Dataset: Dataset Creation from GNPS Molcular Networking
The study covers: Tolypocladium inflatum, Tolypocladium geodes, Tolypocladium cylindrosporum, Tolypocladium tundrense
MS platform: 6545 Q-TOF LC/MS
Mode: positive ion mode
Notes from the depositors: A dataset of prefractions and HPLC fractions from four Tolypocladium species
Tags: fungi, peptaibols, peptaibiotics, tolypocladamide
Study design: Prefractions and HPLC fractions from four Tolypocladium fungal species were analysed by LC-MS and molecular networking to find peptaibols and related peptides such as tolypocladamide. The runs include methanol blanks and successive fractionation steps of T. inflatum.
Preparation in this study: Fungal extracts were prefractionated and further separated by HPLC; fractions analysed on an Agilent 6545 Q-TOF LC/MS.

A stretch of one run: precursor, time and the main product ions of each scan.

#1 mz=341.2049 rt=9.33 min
58.995:999 82.072:891 148.109:792 198.092:617 79.053:546 87.934:481 84.045:343 327.193:311 81.067:265

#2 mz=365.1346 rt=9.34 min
365.136:999 57.068:271 350.292:136 83.051:117 363.023:37

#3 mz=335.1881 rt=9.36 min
110.975:999 317.175:966 97.967:955 207.066:542 95.016:488 292.205:433 121.031:385 217.048:374 111.982:372 181.050:231 105.003:227 109.098:212 178.032:202 140.015:197

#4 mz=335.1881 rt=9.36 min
110.975:999 56.964:348 66.985:341 97.967:215 240.081:195 68.980:195 98.975:147 81.001:119 82.003:111 58.065:106 53.977:101 92.057:91 160.989:90 173.059:78

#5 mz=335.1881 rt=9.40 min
110.975:999 97.967:438 150.033:292 208.074:241 275.134:240 140.011:236 178.028:202 56.963:152 209.110:149 107.017:147 67.053:142 133.030:130 111.981:128 119.084:125

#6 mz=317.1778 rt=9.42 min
317.178:999 85.100:114 93.068:79 299.166:66 159.046:60 186.034:57 273.159:55 188.918:42 260.103:36 262.175:31 259.101:29 135.007:19 199.149:16 183.065:13

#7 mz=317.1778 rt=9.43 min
110.976:999 97.966:656 81.001:449 54.986:397 111.982:370 105.000:345 167.036:287 160.048:260 248.103:239 119.015:232 123.045:169 161.060:154 124.992:151 84.044:139

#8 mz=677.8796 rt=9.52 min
677.880:999 241.196:27 424.256:19 133.087:15 550.301:13 573.270:11 521.310:10 238.174:9 330.178:8 561.296:7 367.147:5 579.235:5

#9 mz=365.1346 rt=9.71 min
365.134:999 309.061:109 186.103:83 57.070:72 253.047:70 287.064:67 264.078:54 330.129:53 347.149:49 243.099:45 346.808:25 273.107:14 137.092:13

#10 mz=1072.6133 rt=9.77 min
1072.612:999 756.401:60 884.458:54 671.344:49 997.565:35 999.537:33 998.523:32 672.341:22 743.448:21 325.158:20 839.434:17 757.420:16 782.385:15 586.298:13

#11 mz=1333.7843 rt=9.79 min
1333.784:999 478.301:11

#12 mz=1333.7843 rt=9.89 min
1333.785:999 791.430:14 878.501:13 1107.381:9 1122.593:6 535.332:6 1258.719:6

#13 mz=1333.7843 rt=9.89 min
1333.782:999 904.524:16 283.104:13 586.290:12 483.223:11 478.268:11 1232.668:9 791.442:8 961.530:7 547.321:7 478.298:7 648.358:7 1118.638:6 932.515:6

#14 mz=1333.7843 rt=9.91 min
1333.780:999 691.368:13 1316.764:7 1319.144:7 704.295:7 1330.951:7 1305.903:6 804.417:6

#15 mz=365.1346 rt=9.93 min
365.135:999 243.102:90 184.076:81 250.102:81 276.068:33 333.282:33 199.071:31 195.133:29 145.030:10

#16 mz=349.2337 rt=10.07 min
349.234:999 84.080:296 58.065:222 238.103:83

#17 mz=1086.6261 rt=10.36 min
1086.631:999 756.410:111 1066.841:99 997.548:87 694.378:71 998.559:51 932.652:44 646.368:44 884.465:28 933.385:23

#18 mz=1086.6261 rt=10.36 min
1086.633:999 395.220:477 671.351:468 757.406:434 1069.614:351 458.237:311 756.398:276 644.417:254 672.347:246 1068.597:244 685.369:228 884.465:216 899.469:211 622.434:149

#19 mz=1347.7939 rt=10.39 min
1347.799:999 1302.515:50 833.448:34 1306.406:31

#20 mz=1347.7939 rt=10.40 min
1347.790:999 562.987:311 695.397:290 697.358:227 582.306:207 992.491:160 387.199:150 945.944:134 596.832:127 594.353:116 762.499:97 847.872:88 689.480:66 833.504:47

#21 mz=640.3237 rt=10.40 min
640.322:999 135.039:77 299.172:35 631.441:27 630.856:25 346.214:18 200.181:14 123.038:13 590.407:12 131.107:12 623.315:11 296.196:10 357.167:10 427.232:9

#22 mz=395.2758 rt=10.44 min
395.276:999 135.077:61 71.084:58 133.099:47 245.153:33 107.086:24 323.812:20

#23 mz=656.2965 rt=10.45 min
656.297:999 537.819:727 240.195:205 339.201:166 538.318:164 551.829:157 58.065:100 549.396:90 341.202:83 213.201:81 217.186:80 197.160:76 613.198:76 520.283:72

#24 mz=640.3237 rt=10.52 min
640.323:999 135.041:76 123.041:29 622.319:11 522.258:11 356.157:10 389.282:9 623.308:8 597.414:5

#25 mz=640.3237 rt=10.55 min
640.324:999 135.041:29 118.094:26 358.147:21 571.856:16 235.092:14 484.222:12 623.309:11 625.321:10 183.145:10 451.323:10 189.157:10 491.320:7 608.567:7

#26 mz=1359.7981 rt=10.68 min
1359.797:999 1332.757:30 1318.745:18 868.906:10

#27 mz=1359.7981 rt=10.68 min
1359.801:999 476.281:44 901.469:33 487.174:29 1115.625:18 364.150:17 902.497:13 845.466:12 817.461:11 1318.857:10 1256.722:9 1342.767:8

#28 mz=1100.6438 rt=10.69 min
1100.642:999 886.472:52 1057.763:34 885.459:29 1032.784:24 691.763:23 997.535:22 982.359:14 671.354:11 1056.903:8 998.545:7 997.689:6 912.503:6

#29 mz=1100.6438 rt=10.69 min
58.065:999 586.296:884 671.349:847 458.237:837 427.226:604 299.167:535 217.131:524 672.351:430 330.179:349 245.126:300 757.402:278 342.176:278 456.223:270 459.238:248

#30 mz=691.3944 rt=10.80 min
691.395:999 673.398:70 537.344:63 569.813:63 631.351:61 69.070:60 59.068:59 626.843:57 452.285:57 682.875:56 577.825:49 87.043:49 625.842:47 569.300:44

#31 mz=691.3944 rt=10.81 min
476.286:999 492.318:949 278.156:810 84.080:751 296.161:569 477.289:562 69.071:548 262.079:536 608.277:535 458.208:522 363.170:480 561.335:463 336.161:454 58.064:450

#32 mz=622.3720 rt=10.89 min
622.368:999 158.095:248 188.105:201 210.185:155 153.129:151 113.057:145 519.324:145 172.114:144 444.293:137 442.267:131 564.328:129 225.030:107 433.253:107 443.334:100

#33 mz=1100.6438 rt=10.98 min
586.298:999 330.181:868 671.352:837 458.238:694 756.400:631 245.128:615 217.131:550 342.175:530 257.125:439 672.354:436 587.298:386 58.064:386 427.232:284 475.263:236

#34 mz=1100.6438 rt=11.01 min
1100.643:999 997.548:48 756.405:38 757.403:29 884.465:28 885.462:26 311.215:22 1055.584:21 671.343:19 998.548:18 588.280:17 538.258:17 1079.882:16 748.421:15

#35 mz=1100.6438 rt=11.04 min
1100.642:999 756.400:48 884.454:35 459.237:30 693.912:29 997.525:29 671.344:23 458.229:22 347.210:21 327.238:19 246.124:19 997.559:18 427.232:14 217.133:12

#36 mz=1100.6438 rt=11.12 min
1100.642:999 756.399:63 866.440:37 1008.585:20 643.420:17 868.458:16 926.313:13 774.436:13 545.290:12 128.033:11

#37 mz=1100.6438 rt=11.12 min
1100.642:999 756.401:772 427.229:648 884.461:582 671.349:521 586.300:396 997.537:378 757.401:293 739.362:259 459.235:234 683.345:226 447.785:221 672.343:205 758.407:172

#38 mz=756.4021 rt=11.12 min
756.400:999 350.207:171 671.348:159 700.387:111 711.878:107 712.374:105 672.346:97 689.393:93 722.395:92 733.862:74 347.208:72 692.412:71 714.375:60 586.301:60

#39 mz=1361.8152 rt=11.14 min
1361.813:999 564.353:27 1315.633:14 904.530:14 1301.954:12 1345.939:10 1343.785:8 847.468:8 704.416:6 1248.716:6 878.500:6 1304.811:5

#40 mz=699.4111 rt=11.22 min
699.412:999 665.395:7 504.802:6 403.688:6

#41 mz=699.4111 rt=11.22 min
699.410:999 634.361:52 633.863:33 452.283:31 577.320:23 89.059:22 367.229:21 537.333:20 690.907:18 577.821:18 577.373:17 133.084:17 470.767:14 665.397:13

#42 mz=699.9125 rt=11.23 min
699.913:999 503.307:11 58.065:10 645.068:6 689.896:6 633.860:6 507.288:6 657.841:6 694.508:6 665.581:5 242.202:5

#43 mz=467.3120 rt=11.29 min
467.313:999 245.149:216 87.042:111 71.086:67 84.086:65

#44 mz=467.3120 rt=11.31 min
467.315:999 297.221:168 310.186:93 366.245:93 198.110:90 367.160:68 365.245:59 449.309:57

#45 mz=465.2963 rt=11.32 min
465.297:999 269.188:51 451.357:49 89.060:33 449.296:31 447.289:20 133.087:16 364.190:16 261.110:13 257.253:9 365.238:9

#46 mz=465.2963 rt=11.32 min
421.106:999 150.062:905 255.171:796 448.281:558 465.296:463 297.109:459 336.195:347 81.071:272 407.287:270 449.043:206 149.093:185 195.119:181

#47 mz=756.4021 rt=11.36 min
756.402:999 671.352:221 672.352:167 586.291:128 478.914:121 512.276:105 696.409:99 475.264:84 410.196:79 643.348:59 276.143:58 357.300:56 373.184:51 735.318:45

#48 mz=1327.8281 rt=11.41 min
1327.829:999 725.869:34 1001.589:33 998.157:16 1260.739:7

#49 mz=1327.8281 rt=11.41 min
1327.829:999 785.486:60 665.392:24 870.540:20 803.444:20 862.475:18 786.490:16 529.366:14 193.096:13 867.548:13 1111.655:10 788.638:9 785.627:8 1310.818:8

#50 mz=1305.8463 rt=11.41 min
1305.844:999 1202.741:259 1204.750:181 1203.747:171 961.602:166 1289.853:122 1288.833:99 1066.642:92 1067.665:87 1090.661:84 722.404:64 962.609:64 1287.827:60 1089.661:54

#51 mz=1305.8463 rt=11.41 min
961.604:999 1202.742:692 1203.745:636 722.416:536 962.612:488 876.552:435 424.255:349 535.379:333 1204.751:295 296.194:275 536.386:269 850.475:222 1305.843:220 552.310:220

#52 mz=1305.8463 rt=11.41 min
296.196:999 722.416:958 552.313:874 637.365:873 638.367:739 535.381:610 424.255:539 450.329:424 342.174:396 851.471:272 723.418:268 70.065:248 876.552:242 364.158:235

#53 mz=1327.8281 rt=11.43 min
1327.829:999 955.588:19 1286.164:14 745.249:12 1111.640:10 580.339:8

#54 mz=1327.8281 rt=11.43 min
1327.830:999 1320.650:22 1239.217:21 471.324:19 1001.568:18 1111.641:16 251.111:12 785.491:9 1269.839:6 1075.478:6 657.423:6

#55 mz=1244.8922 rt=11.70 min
1244.891:999 915.645:82 298.027:81 1201.958:37 689.489:26 1000.116:25 960.817:25 1176.981:21 916.663:16 1000.700:10 1001.710:8 671.459:7 1188.897:6

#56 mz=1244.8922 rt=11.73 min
1244.889:999 532.367:88 689.480:63 671.473:61 1103.764:52 618.449:7

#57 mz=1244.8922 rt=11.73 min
1244.895:999 447.352:153 224.773:127 586.416:83 84.079:82 1083.547:80 533.370:74 475.360:63 916.656:53 917.650:49 671.469:49 820.583:45 1103.761:39 397.279:38

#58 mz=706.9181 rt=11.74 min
706.920:999 689.262:41 675.404:40 185.115:34 227.129:33 495.289:30 306.208:22 690.615:20 686.392:20 466.298:17 696.405:15 594.997:13 404.241:11 698.059:11

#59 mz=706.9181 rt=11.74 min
706.919:999 447.124:126 58.064:93 591.323:77 69.032:77 476.282:75 634.364:72 699.406:67 698.399:59 592.385:48 311.216:41 101.072:40 252.228:40 325.198:40

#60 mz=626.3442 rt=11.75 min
626.345:999 131.071:25 223.151:20 600.322:18 412.360:17 231.154:14 450.278:14 555.095:13 611.402:10 322.140:8 593.726:8 482.327:7

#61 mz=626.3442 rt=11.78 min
626.341:999 470.233:187 609.452:143 239.120:121 316.200:114 251.088:110 315.159:106 70.065:96 328.166:95 542.278:85 557.275:71 160.078:66 133.088:64 544.292:59

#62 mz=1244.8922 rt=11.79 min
1244.888:999 819.478:81 1103.766:72 214.156:52 915.645:51 671.490:38 1104.763:33

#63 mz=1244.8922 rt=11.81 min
1244.889:999 1103.757:81 475.355:65 84.083:59 691.483:57 802.566:34 631.236:32 671.477:28 718.603:22 1238.555:20 802.605:6

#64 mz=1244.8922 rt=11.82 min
1244.889:999 84.080:352 142.132:292 1103.758:264 671.469:245 689.480:215 916.638:194 672.478:169 605.430:153 533.383:136 626.344:120 603.445:106 1109.401:102 533.177:100

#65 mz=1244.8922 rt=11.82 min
671.477:999 280.225:740 1244.892:509 689.482:420 475.350:329 587.427:284 802.556:270 672.478:215 690.488:209 586.422:209 802.585:207 604.427:206 661.479:202 381.243:187

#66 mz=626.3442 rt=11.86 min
626.343:999 103.086:77 540.844:53 586.442:45 191.179:43 610.356:42 337.182:37 542.283:34 570.436:34 253.257:25 456.260:21 611.167:18 611.460:18 503.301:14

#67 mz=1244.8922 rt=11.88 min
1244.887:999 84.080:196 1104.768:119 1015.681:106 1105.751:83 1018.719:66

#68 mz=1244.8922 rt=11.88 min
1244.890:999 280.225:910 1175.496:585 1018.710:441 820.563:380 281.230:358 689.472:325 818.583:314 934.651:313 381.255:304 900.294:289 803.568:255 670.721:208 820.655:191

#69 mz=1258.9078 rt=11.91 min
1258.905:999 689.480:95 781.486:78 1244.508:72

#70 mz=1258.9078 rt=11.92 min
689.484:999 280.229:927 802.560:804 1258.901:734 586.414:683 86.094:636 671.475:592 476.368:585 252.231:572 916.654:564 112.073:553 672.479:503 84.080:455 1083.127:455

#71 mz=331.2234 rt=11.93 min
331.223:999 191.035:317 241.268:245 137.039:216 285.171:181 163.148:151 85.099:103 71.084:91 87.082:89 264.080:86 190.156:85 282.099:75 217.064:59 146.061:54

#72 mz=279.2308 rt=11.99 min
128.062:999 77.037:672 80.056:429 67.056:419 110.972:411 70.064:225 93.067:221 55.020:183 81.070:176 146.149:114 67.040:63 55.056:49

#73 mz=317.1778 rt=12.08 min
317.178:999 188.918:177 60.045:134 297.197:85 207.116:56

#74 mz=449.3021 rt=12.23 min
449.301:999 365.196:51 191.087:40 151.110:36 151.037:24 363.116:21 267.155:14 227.105:12

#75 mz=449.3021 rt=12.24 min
71.085:999 279.136:809 147.113:587 97.063:506 181.086:414 449.305:189 308.120:139 264.137:136 128.029:75 279.188:49

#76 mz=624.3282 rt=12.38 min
624.328:999 123.039:158 89.060:65 469.215:54 188.106:50 219.120:49 616.394:44 281.247:44 145.093:36 606.376:36 133.084:33 214.943:28 135.039:24 606.326:24

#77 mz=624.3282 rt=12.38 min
135.043:999 84.081:915 136.044:912 624.328:880 133.083:724 162.062:586 162.129:583 197.163:450 315.167:425 470.232:373 255.119:345 573.434:336 542.288:335 607.329:326

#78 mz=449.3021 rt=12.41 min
449.299:999 177.110:128 435.365:105 270.011:86 336.270:65 407.308:38

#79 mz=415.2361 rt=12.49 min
295.194:999 296.195:241 369.229:186 415.236:64 89.059:50 112.988:39 370.234:38 339.217:32 84.960:27 71.086:24 98.975:21

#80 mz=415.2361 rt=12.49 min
295.194:999 296.198:200 193.125:100 112.989:94 137.063:84 84.959:42 93.069:34 82.978:34 96.942:31 107.083:26 121.030:24 97.099:22 299.185:21 81.002:20

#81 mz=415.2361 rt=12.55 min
56.965:999 111.047:774 112.989:693 97.032:627 82.979:588 83.950:408 98.972:362 119.084:349 137.064:349 81.000:304 123.980:277 123.045:275 54.986:266 95.986:245

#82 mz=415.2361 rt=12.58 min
295.193:999 296.199:291 112.991:104 165.095:73 71.086:55 137.062:52 56.965:48 120.018:42 84.958:39 131.001:37 179.111:34 280.202:33 193.124:32 151.079:31

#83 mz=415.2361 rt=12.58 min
296.191:999 111.049:958 121.030:905 56.965:856 57.033:532 137.061:516 84.960:485 81.002:479 162.063:466 149.062:446 163.078:425 114.998:422 79.053:412 167.076:383

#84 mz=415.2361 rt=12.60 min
295.194:999 296.196:253 369.229:121 415.239:98 397.224:94 113.095:67 130.999:59 134.089:42 221.113:35 370.235:35

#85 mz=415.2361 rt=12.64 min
295.194:999 296.198:256 112.991:172 71.084:98 194.130:58 295.158:52 250.213:50 100.990:48 82.978:48 119.049:47 165.093:44 123.049:43 57.071:41 56.965:32

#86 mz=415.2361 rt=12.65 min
56.965:999 112.988:723 163.077:439 110.974:433 54.985:410 57.069:364 80.999:268 131.002:226 138.066:223 107.015:196 123.046:193 121.034:189 173.127:181 97.033:178

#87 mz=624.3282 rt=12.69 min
624.328:999 135.040:72 135.023:36 603.893:35 195.108:32 235.091:30 133.088:25 136.044:23 606.316:21 281.231:20 608.329:16 397.279:16 123.042:14 482.342:13

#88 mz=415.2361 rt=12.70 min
295.193:999 296.196:225 297.202:127 233.229:91 415.231:84 298.199:73 149.133:70 183.120:61 230.106:49 380.200:36 222.145:32 369.227:31 295.743:30

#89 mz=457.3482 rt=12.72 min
457.346:999 160.120:255 379.158:245 288.237:134 370.051:90 263.156:88

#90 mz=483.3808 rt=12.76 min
483.379:999 91.053:96 469.216:67 417.154:63 399.366:36 441.302:34 343.217:14

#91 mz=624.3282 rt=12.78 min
624.327:999 133.086:145 86.095:116 475.437:76 145.098:71 607.317:68 526.294:56 312.233:38 230.152:35 540.263:34 204.129:33 569.308:32 304.744:28 605.426:25
